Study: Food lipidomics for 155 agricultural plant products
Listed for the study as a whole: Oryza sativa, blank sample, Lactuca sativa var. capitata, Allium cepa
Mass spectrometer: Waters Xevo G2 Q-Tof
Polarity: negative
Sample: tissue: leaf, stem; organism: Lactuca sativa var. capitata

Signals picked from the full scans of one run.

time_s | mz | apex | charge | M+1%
678 | 197.809 | 2.9e2 | - | -
679 | 142.883 | 2.7e2 | - | -
679 | 131.039 | 1.4e2 | - | -
679 | 672.463 | 3.1e2 | - | -
679 | 167.885 | 1.3e2 | - | -
679 | 148.052 | 1.8e2 | - | -
680 | 937.524 | 1.3e2 | - | -
680 | 144.883 | 3.7e2 | - | -
680 | 139.005 | 2.0e2 | - | -
680 | 106.040 | 2.0e2 | - | -
681 | 669.458 | 4.1e2 | - | -
681 | 195.813 | 2.2e2 | - | -
681 | 670.445 | 1.3e2 | - | -
681 | 320.716 | 4.6e2 | - | -
681 | 697.472 | 1.2e2 | - | -
682 | 672.487 | 2.1e2 | - | -
682 | 219.845 | 2.7e2 | - | -
682 | 671.474 | 4.2e2 | - | -
682 | 146.970 | 2.2e2 | - | -
682 | 234.866 | 1.3e2 | - | -
683 | 197.807 | 3.8e2 | - | -
683 | 195.805 | 3.5e2 | - | -
683 | 694.451 | 3.2e2 | - | -
683 | 127.055 | 2.0e2 | - | -
683 | 669.456 | 1.7e2 | - | -
684 | 142.885 | 3.1e2 | - | -
684 | 758.462 | 1.6e2 | - | -
684 | 144.882 | 4.7e2 | - | -
684 | 670.454 | 1.3e2 | - | -
684 | 672.474 | 2.7e2 | - | -
684 | 195.809 | 1.8e2 | - | -
685 | 231.933 | 1.6e2 | - | -
685 | 150.072 | 2.1e2 | - | -
686 | 324.715 | 2.3e2 | - | -
686 | 137.007 | 2.3e2 | - | -
686 | 134.039 | 3.2e2 | - | -
686 | 146.967 | 2.8e2 | - | -
686 | 320.720 | 2.5e2 | - | -
687 | 142.880 | 2.6e2 | - | -
687 | 937.515 | 1.4e2 | - | -
